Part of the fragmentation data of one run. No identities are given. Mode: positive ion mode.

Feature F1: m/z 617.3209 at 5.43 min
>20%: [325.148	315.164	313.148	202.081]
<20%: [617.321	615.307	490.223	367.153	327.163	326.151	316.167	314.151	303.166	203.085	180.099	148.071	146.056]

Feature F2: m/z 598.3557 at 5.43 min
>20%: [303.166	181.103	180.100]
<20%: [470.258	305.180	304.170]

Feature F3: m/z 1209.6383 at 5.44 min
>20%: [619.337	618.325	617.321	616.310	615.307	325.148	313.149]
<20%: [620.339	327.164	315.164	314.151]

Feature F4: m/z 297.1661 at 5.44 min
>20%: [180.099	168.099	166.084	131.071	108.079]
<20%: [285.156	271.140	181.102	179.092	167.086	164.068	162.089	154.074	150.089	140.076	138.089	136.074	134.095	132.079	126.089	125.081	124.073	121.086	120.079	110.059	106.064	83.084]

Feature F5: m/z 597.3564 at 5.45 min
>20%: [303.167	181.103	180.100]
<20%: [470.259	305.181	304.170]

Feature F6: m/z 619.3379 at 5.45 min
>20%: [327.164	315.165	313.148	202.082]
<20%: [619.339	617.322	539.999	328.167	326.152	325.149	316.168	314.152	203.085	180.100	148.071]

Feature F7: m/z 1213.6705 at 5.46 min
>20%: [620.342	619.338	618.326	617.322	616.310	615.307	315.164	313.149]
<20%: [621.337	327.165	325.149	316.167	314.152	202.081]

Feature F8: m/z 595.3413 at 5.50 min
>20%: [303.167	180.100]
<20%: [304.170	181.103]

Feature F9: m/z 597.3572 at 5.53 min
>20%: [180.100]
<20%: [305.181	303.167	181.103]

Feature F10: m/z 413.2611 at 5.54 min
>20%: [413.262]
<20%: [381.311	255.208	223.090	213.160	209.076	201.160	199.146	181.084	180.103	173.129	161.131	159.115	147.114	145.098	137.096	133.100	123.114	123.080	123.039	121.098	121.061	119.083	109.101	107.084	105.068	97.064	95.082]

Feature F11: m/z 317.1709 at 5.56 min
>20%: [317.170	179.068	162.066	133.063]
<20%: [299.160	219.099	180.071	175.110	163.073	161.058	151.073	149.058	135.078	134.070	123.080	119.086	105.069]

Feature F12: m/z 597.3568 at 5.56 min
>20%: [180.100]
<20%: [305.183	304.171	303.169	181.103]

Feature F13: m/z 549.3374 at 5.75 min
>20%: [303.167	299.173	259.177	180.100	136.110]
<20%: [425.256	424.255	304.171	300.180	260.181	181.104	164.069	137.114	124.074]

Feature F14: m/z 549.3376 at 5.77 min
>20%: [303.167	300.179	299.172	259.178	180.100	136.110]
<20%: [424.255	304.171	260.182	181.103	164.069	137.114	124.074]

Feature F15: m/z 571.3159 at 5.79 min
>20%: [571.316	569.293	325.148	314.150	313.152	267.117	255.117	237.107	209.074	202.082	197.075	195.098	193.082	181.082	165.051	139.073	137.055	123.079	123.040	97.064]
<20%: [326.152	311.142	253.101	235.126	211.093	180.102	164.082	146.055]

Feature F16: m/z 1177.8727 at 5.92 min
>20%: [375.286	358.279	357.276]
<20%: [786.587	785.584	376.289	339.265]

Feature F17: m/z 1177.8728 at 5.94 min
>20%: [358.279	357.275]
<20%: [786.587	785.583	376.289	375.286	339.265]

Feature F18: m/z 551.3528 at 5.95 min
>20%: [259.178	180.100	136.111]
<20%: [426.270	300.180	260.181	181.103]

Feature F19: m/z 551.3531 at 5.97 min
>20%: [180.100	136.111]
<20%: [426.272	300.180	259.178	181.103]

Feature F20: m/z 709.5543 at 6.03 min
>20%: [357.277	281.244	149.058]
<20%: [397.176	395.164	358.282	339.270	337.102	299.257	267.117	263.234	251.122	245.224	237.108	223.093	197.078	193.084	181.082	175.147	169.085	165.128	161.129	150.059	137.095	137.056	123.079	123.040	97.065]

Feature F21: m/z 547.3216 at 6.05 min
>20%: [301.152	259.179	180.100	136.110]
<20%: [545.330	545.280	422.239	337.101	302.155	300.178	299.172	287.132	260.183	257.163	223.091	211.089	209.075	197.076	179.104	179.066	137.113	134.095	124.074	123.079	123.039	109.062	97.063]

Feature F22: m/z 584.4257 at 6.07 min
>20%: [144.064	126.053]
<20%: [337.100	295.150	267.118	237.106	209.075	195.098	193.083	181.081	177.128	145.067	139.074	137.056	123.080	123.040]

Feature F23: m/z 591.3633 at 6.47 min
>20%: [591.367	301.150	299.136	180.100]
<20%: [589.284	533.358	466.224	464.214	345.145	329.157	323.149	302.152	300.139	295.149	255.120	253.100	237.110	197.080	195.098	193.083	181.107	181.080	177.087	125.061	123.077	123.040	115.075	97.064]

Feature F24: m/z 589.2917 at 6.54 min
>20%: [301.152	299.136	180.100]
<20%: [467.235	466.230	464.214	329.153	303.169	302.156	300.140	197.077	137.056	123.041]

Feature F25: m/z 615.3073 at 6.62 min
>20%: [615.308	365.136	327.166	325.152	316.169	315.164	313.151	237.108	202.082	181.081	137.056	123.040]
<20%: [613.298	369.180	366.137	329.153	311.138	301.150	255.117	239.126	223.092	209.076	197.077	195.099	148.072	123.080	121.063	97.065]

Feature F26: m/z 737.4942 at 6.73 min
>20%: [737.496]
<20%: [735.363	413.173	401.172	397.182	381.187	353.156	351.174	345.155	329.151	323.139	295.151	283.112	267.116	255.118	251.126	237.107	235.093	211.093	209.079	197.077	195.097	193.083	163.070	139.074	137.055	123.078	123.041]

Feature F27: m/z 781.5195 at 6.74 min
>20%: [781.522]
<20%: [425.207	403.186	399.195	381.186	367.168	323.147	311.141	283.109	267.127	261.146	255.117	253.137	253.106	251.123	237.108	223.093	209.074	197.077	195.098	193.081	181.083	165.088	165.055	137.055	133.085	123.080	123.039]

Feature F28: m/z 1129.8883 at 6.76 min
>20%: [360.295	359.291]
<20%: [341.281	323.271]

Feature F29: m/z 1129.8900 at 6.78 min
>20%: [360.295	359.291]
<20%: [341.281	323.271]

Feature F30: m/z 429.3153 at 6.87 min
>20%: [429.315	149.095]
<20%: [151.075	150.098	123.079	121.100]

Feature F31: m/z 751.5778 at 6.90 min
>20%: [358.279	357.276	339.265]
<20%: [376.291	375.286	359.291	340.267	195.137	181.121	161.131	147.115	135.115]

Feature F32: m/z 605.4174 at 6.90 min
>20%: [605.417]
<20%: [603.291	343.174	341.156	329.157	325.159	311.144	309.128	291.122	283.118	271.115	267.116	255.116	237.109	211.096	209.112	197.076	195.098	181.082	179.100	165.087	165.054	155.069	137.056	123.079	123.040	99.043	97.064]

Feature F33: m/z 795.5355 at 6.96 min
>20%: [795.536]
<20%: [793.512	793.397	499.272	423.199	407.236	403.191	397.180	393.193	381.185	323.143	311.143	271.115	267.120	267.079	253.105	223.092	209.076	197.075	195.097	193.080	181.081	165.053	139.073	137.057	123.080	123.041	99.043]

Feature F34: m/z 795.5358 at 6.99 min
>20%: [795.537]
<20%: [367.164	255.116	253.140	221.114	211.090	209.076	197.076	195.094	181.082	137.055	123.079	123.040]

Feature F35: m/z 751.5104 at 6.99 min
>20%: [751.510]
<20%: [749.345	714.483	403.188	295.146	267.116	255.118	251.123	197.076	195.098	181.081	179.108	139.071	137.058	125.058	123.079	123.041	99.043]

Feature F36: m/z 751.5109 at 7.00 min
>20%: [751.511]
<20%: [397.182	255.118	237.107	209.077	197.076	195.098	179.066	137.056	123.079	123.041]

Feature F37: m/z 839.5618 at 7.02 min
>20%: [839.562]
<20%: [837.398	399.190	351.208	341.155	311.147	295.147	293.134	285.128	255.118	239.086	237.109	223.094	211.091	209.074	197.077	195.098	181.080	179.103	165.090	163.073	139.073	137.056	125.020	123.079	123.040	99.043	97.061]

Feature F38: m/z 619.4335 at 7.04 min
>20%: [619.433]
<20%: [558.011	541.003	540.001	477.986	475.990	455.985	415.971	413.972	393.965	331.948	209.077	123.040]

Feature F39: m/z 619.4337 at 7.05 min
>20%: [619.434]
<20%: [558.014	540.001	477.984	475.991	455.981	415.968	393.968	331.950]

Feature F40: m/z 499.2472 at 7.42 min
>20%: [499.251	497.264	309.163	295.150	267.116	255.117	253.138	253.104	251.124	239.086	237.106	223.094	209.076	197.076	195.098	181.082	179.101	179.065	169.084	139.074	137.057	135.079	125.057	123.080	123.040	121.060	109.063	97.063]

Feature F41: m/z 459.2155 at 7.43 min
>20%: [457.344]
<20%: [269.136	267.119	255.118	237.108	211.093	197.076	195.096	193.081	179.104	177.089	169.083	165.089	149.095	139.074	137.056	123.077	123.040	121.099	113.058	99.043	97.064	95.084]

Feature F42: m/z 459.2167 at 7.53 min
>20%: [457.345	299.057	281.047	255.119	225.039	223.061	197.077	183.063	181.082	165.089	149.094	137.056	123.079	123.040	97.064]
<20%: [285.006	269.133	237.111	195.099	179.068	177.087	167.066	163.074	139.072	113.057	111.079	109.100	109.062]

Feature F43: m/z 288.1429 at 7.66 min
>20%: [189.057	187.041	175.041	173.062	173.026	171.046	149.043	147.065	131.032]
<20%: [191.072	191.037	190.058	188.042	177.038	176.041	174.062	161.026	157.031	151.022	133.049	133.012	131.070	129.054	117.017	115.038	113.022	99.007	73.046]

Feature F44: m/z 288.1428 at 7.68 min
>20%: [189.056	187.041	175.041	173.062	173.026	171.046	147.064	131.033]
<20%: [191.070	191.036	190.057	188.042	177.038	176.042	174.062	161.026	157.031	151.023	149.044	145.030	133.048	133.012	131.069	129.054	115.038	113.022	99.007	73.046]

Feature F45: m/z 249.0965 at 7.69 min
>20%: [189.055	189.036	187.040	175.042	173.061	173.025	171.047	151.026	149.043	147.064	133.049	131.069	129.053	124.086	117.017	115.037	113.023	99.007	91.056	73.045]
<20%: [205.053	191.033	190.060	189.090	188.042	174.062	133.012	131.031]

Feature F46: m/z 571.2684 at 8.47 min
>20%: [569.289	329.156	325.158	323.147	311.146	295.148	295.116	267.118	265.102	255.118	253.138	253.102	239.089	237.107	235.129	223.093	211.095	209.080	197.076	195.096	193.082	181.082	179.069	137.056	123.080	123.042	97.065	95.084]

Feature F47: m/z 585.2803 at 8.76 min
>20%: [299.138]
<20%: [341.157	339.138	329.157	325.159	323.147	311.146	301.148	300.139	295.112	267.121	251.124	237.108	223.094	209.078	197.077	195.098	193.084	181.083	137.057	123.080	123.041]

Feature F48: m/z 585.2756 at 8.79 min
>20%: [300.141	299.137]
<20%: [583.304	341.156	339.136	329.157	325.159	323.145	311.143	301.155	295.151	295.112	267.119	255.120	253.103	237.107	223.092	211.092	209.077	197.078	195.100	181.083	139.073	137.054	123.080	123.041	113.058	97.064]

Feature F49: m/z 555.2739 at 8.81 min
>20%: [555.280	553.293	311.144	309.163	295.150	295.114	293.133	283.114	267.117	255.118	251.124	237.109	235.129	223.094	209.077	197.078	195.100	193.082	183.063	181.082	179.104	179.067	177.086	139.072	137.057	123.079	123.041	121.061]

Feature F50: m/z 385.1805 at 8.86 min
>20%: [295.150	255.118	237.108	223.092	197.076	183.061	181.082	179.068	165.052	139.074	137.057	135.080	123.080	123.041	121.063	109.100	97.063]
<20%: [253.105	177.089	167.107	137.095	125.095	123.115	121.099	115.074	109.063	99.043	95.047]

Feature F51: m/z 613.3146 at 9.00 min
>20%: [611.337	369.185	341.154	329.154	327.138	311.143	309.165	309.129	295.150	295.115	267.119	255.120	251.126	237.108	221.114	211.092	209.076	197.077	195.098	193.084	183.062	181.081	163.071	139.071	137.096	137.056	123.040	97.066]

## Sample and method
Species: Homo sapiens
Mass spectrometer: maXis
Preparation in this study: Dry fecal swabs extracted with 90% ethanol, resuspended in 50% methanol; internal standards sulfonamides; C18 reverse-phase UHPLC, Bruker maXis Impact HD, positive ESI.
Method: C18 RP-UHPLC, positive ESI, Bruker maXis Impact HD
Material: feces (swab extract)
Extract: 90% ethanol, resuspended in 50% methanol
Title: feeding study
